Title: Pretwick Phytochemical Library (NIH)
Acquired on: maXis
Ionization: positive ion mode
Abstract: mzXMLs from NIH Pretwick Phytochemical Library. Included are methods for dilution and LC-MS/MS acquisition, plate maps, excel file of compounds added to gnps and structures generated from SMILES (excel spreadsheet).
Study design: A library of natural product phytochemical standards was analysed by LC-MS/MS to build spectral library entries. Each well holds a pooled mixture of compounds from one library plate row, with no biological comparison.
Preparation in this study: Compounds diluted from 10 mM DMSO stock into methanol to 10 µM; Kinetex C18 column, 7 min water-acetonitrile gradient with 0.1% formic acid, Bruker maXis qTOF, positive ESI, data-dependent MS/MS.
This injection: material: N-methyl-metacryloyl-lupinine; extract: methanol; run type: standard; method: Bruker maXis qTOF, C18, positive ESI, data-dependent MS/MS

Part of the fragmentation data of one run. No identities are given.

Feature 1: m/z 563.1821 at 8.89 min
mz,intensity
561.396,100
226.959,52
281.288,44
266.728,37
560.915,36
128.953,34
561.080,32
313.290,29
298.240,29
158.966,28
438.278,28
560.519,28
560.389,27
218.110,26
295.004,26
561.454,25
247.131,25
282.269,25
287.137,24
428.314,24
156.949,22
426.981,22

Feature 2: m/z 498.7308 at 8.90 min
mz,intensity
158.965,100
496.833,51
486.199,45
252.883,42
117.072,39
227.960,38
158.020,36
226.951,35
270.325,35
116.049,33
173.076,32
334.201,32
204.087,29
326.130,29
184.875,28
383.283,27
384.087,27
385.961,27
129.988,25
140.962,23
443.871,23
123.084,21

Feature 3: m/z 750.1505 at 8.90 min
mz,intensity
709.381,100
710.384,49
711.381,46
693.350,21
712.384,15
695.350,12
694.352,10
696.355,5
653.319,5
713.378,4
631.429,3
387.209,3
655.317,3
331.146,3
654.320,2
487.184,2

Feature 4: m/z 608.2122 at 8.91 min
mz,intensity
317.052,100
605.425,98
158.962,95
226.946,91
282.277,89
565.277,69
283.266,68
335.060,63
129.990,60
243.984,56
265.952,56
606.417,54
319.052,51
598.659,50
280.001,49
605.888,48
539.872,47
252.858,46
342.674,45
163.153,44
365.752,44
479.038,44

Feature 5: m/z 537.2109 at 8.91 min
mz,intensity
197.981,100
371.162,81
270.243,65
144.923,60
349.244,58
122.093,56
472.413,54
370.208,53
336.362,52
282.271,51
315.814,51
369.201,51
158.962,47
200.910,47
533.877,47
535.400,47
134.084,46
252.858,46
274.807,46
361.029,46
534.343,42
281.288,41

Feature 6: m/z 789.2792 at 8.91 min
mz,intensity
279.087,100
233.083,55
261.077,41
189.096,41
251.096,40
709.384,40
729.538,37
226.951,34
269.100,34
280.100,31
505.273,30
215.074,29
297.095,28
385.180,25
617.386,25
787.578,23
730.536,23
786.564,23
562.345,22
262.078,22
593.435,21
173.068,21

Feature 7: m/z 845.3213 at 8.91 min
mz,intensity
261.076,100
226.951,86
280.090,80
233.082,73
843.591,69
785.582,64
673.469,62
841.071,60
561.335,57
843.603,56
674.455,55
843.574,53
236.104,51
108.082,50
234.086,48
260.019,48
410.189,48
156.946,44
506.238,44
730.508,44
736.354,44
326.212,42

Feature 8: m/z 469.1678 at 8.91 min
mz,intensity
172.116,100
286.045,67
467.521,66
116.053,63
173.121,48
174.114,48
377.457,46
277.161,44
329.167,41
263.859,34
128.051,32
415.438,32
459.499,32
208.073,31
428.249,31
414.270,30
466.519,30
265.965,29
385.305,26
313.125,25
382.263,20
172.198,17

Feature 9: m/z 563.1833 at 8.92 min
mz,intensity
561.397,100
158.964,68
560.411,62
226.950,55
283.271,53
357.163,44
173.083,43
544.942,43
295.226,42
287.191,41
197.209,40
560.363,40
310.307,39
447.303,39
281.298,38
371.158,38
391.277,37
405.278,36
282.287,35
174.940,33
192.146,33
533.274,33

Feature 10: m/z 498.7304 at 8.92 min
mz,intensity
158.963,100
226.952,74
496.346,51
497.211,43
495.574,42
149.945,40
100.077,37
184.886,35
249.112,34
381.330,30
496.829,30
401.409,27
457.322,27
249.807,26
479.225,25
496.310,25
495.260,22
347.094,20
494.184,15
159.085,8
244.065,8
457.982,4

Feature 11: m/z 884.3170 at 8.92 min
mz,intensity
824.608,100
217.108,99
775.520,99
772.522,95
710.378,94
374.171,82
226.953,76
162.982,74
663.412,74
328.168,73
881.578,71
597.763,67
615.385,67
711.381,66
310.132,63
207.138,60
223.106,60
283.266,60
300.985,58
223.954,57
389.335,57
311.152,56

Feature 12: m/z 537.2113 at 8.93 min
mz,intensity
369.247,100
481.109,81
267.141,74
535.402,74
479.247,71
523.261,68
535.470,68
369.202,66
534.323,66
197.978,65
129.986,63
403.293,63
470.926,63
535.355,63
385.172,62
426.722,62
469.340,62
371.169,60
476.823,60
382.711,59
247.068,57
341.227,57

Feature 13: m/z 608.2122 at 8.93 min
mz,intensity
605.433,100
537.391,59
333.055,46
538.400,42
485.099,36
319.052,35
299.031,30
548.936,30
521.196,29
534.695,29
173.129,28
266.969,27
268.101,27
316.060,27
283.261,27
334.086,27
371.165,27
547.976,27
593.527,27
282.281,26
300.037,26
151.036,25

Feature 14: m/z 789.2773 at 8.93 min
mz,intensity
226.955,100
251.093,87
279.090,85
786.575,62
233.080,59
261.079,58
709.375,54
205.087,50
506.286,40
618.402,36
189.093,33
297.097,33
353.158,32
243.943,30
785.552,29
617.401,28
571.932,27
234.087,26
787.587,26
252.096,25
561.322,25
179.074,24

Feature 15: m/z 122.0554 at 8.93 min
mz,intensity
106.064,100
107.076,91
98.108,49
107.009,44
108.072,39
120.082,38

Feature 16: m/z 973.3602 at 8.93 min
mz,intensity
333.094,100
971.684,96
351.105,80
971.734,75
913.670,72
259.096,69
305.101,68
970.740,66
362.932,62
914.662,57
226.953,56
537.381,55
308.163,51
315.082,51
802.554,50
204.076,48
801.538,48
861.537,48
430.921,48
969.726,46
313.238,44
334.101,43

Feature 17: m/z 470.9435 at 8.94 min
mz,intensity
172.117,100
129.988,59
469.321,56
116.053,49
128.949,43
312.210,39
286.038,36
430.261,35
389.076,32
150.970,32
185.160,32
305.755,31
329.163,31
340.188,30
427.343,30
239.057,29
469.385,28
204.087,27
357.780,27
367.684,26
135.033,25
427.265,23

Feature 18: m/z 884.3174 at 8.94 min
mz,intensity
712.467,100
824.606,100
710.374,78
319.162,70
772.508,67
711.382,66
243.941,65
282.160,65
376.259,56
601.335,54
270.976,50
272.155,49
432.170,49
311.679,48
472.920,47
527.334,47
346.168,45
372.175,45
282.950,44
374.201,44
769.452,44
217.907,43

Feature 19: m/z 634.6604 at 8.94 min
mz,intensity
226.950,100
158.964,79
631.450,62
101.069,55
244.961,54
236.170,53
411.161,53
312.277,52
475.314,47
598.915,47
226.882,45
294.020,42
420.279,42
184.873,40
301.134,38
476.302,38
632.441,38
546.421,38
598.396,38
215.082,37
441.291,37
532.368,37

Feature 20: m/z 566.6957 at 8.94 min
mz,intensity
564.377,100
563.370,91
226.958,80
288.078,41
107.968,40
546.626,38
129.995,33
268.268,33
169.083,32
298.347,31
455.324,31
532.241,30
224.947,29
548.530,28
295.079,27
132.989,26
158.968,26
440.969,26
437.970,25
564.834,24
125.938,23
139.040,23

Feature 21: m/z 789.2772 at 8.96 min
mz,intensity
279.090,100
233.083,80
729.520,65
226.947,49
280.089,47
251.094,45
216.074,33
261.067,33
617.400,33
417.306,29
786.556,29
787.577,28
709.382,26
297.093,24
678.422,24
353.153,24
565.309,24
505.276,23
730.528,23
405.294,22
786.615,22
711.398,21

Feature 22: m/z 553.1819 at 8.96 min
mz,intensity
550.621,100
551.623,55
551.416,45
298.341,28
259.102,27
152.822,27
127.037,26
296.352,26
315.175,24
326.385,24
299.348,23
314.190,23
551.354,23
369.213,22
513.036,22
515.437,22
226.954,21
243.931,20
447.219,20
371.008,19
422.502,18
214.977,17

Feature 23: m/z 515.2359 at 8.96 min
mz,intensity
143.015,100
226.960,46
513.411,39
330.230,33
447.341,27
115.018,26
395.731,25
161.029,23
158.959,23
172.119,22
145.019,21
107.976,20
119.020,20
171.118,19
363.794,19
243.931,18
426.808,17
233.796,17
498.476,17
430.327,16
513.455,7

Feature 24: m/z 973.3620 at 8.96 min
mz,intensity
333.090,100
970.728,80
801.546,63
971.644,61
352.105,60
913.681,58
913.657,57
305.108,57
261.112,50
915.681,47
259.103,47
351.107,46
430.921,46
914.681,44
861.568,43
241.083,43
262.118,40
970.790,40
140.129,38
971.588,37
107.099,36
226.949,36

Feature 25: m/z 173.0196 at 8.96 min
mz,intensity
159.094,100
160.097,97
145.077,95
118.062,82
156.075,53
144.067,52
115.056,48
104.044,41
132.084,36
159.171,16

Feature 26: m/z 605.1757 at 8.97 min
mz,intensity
537.392,100
538.397,40
603.415,17
539.395,15
602.486,14
333.063,12
122.093,10
563.257,9
458.740,9
466.446,9
545.389,9
266.972,9
192.188,8
259.003,8
505.209,8
226.946,7
252.893,7
585.000,7
129.102,7
537.950,7
238.104,7
603.447,7

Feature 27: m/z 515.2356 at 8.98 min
mz,intensity
143.017,100
115.024,44
513.396,28
145.016,22
161.029,17
132.013,16
135.003,16
275.124,16
106.000,15
226.945,15
105.004,14
119.144,14
144.024,13
268.215,13
128.951,12
269.250,12
469.304,12
475.442,12
106.949,12
127.122,12
431.277,11
175.952,11

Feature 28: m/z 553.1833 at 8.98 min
mz,intensity
550.622,100
298.351,68
551.341,68
551.632,48
276.204,34
282.883,32
551.415,32
298.229,28
296.325,28
314.183,27
122.101,26
527.293,25
551.468,24
349.155,24
227.134,23
203.127,22
313.169,22
264.105,21
280.861,21
475.837,20
152.847,20
270.243,19

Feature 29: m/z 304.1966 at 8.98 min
mz,intensity
212.235,100
213.237,54
128.066,44
100.113,37
238.082,28
213.180,22
277.320,16

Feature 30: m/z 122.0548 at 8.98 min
mz,intensity
106.064,100
107.072,40
120.080,23
104.860,22
120.097,6
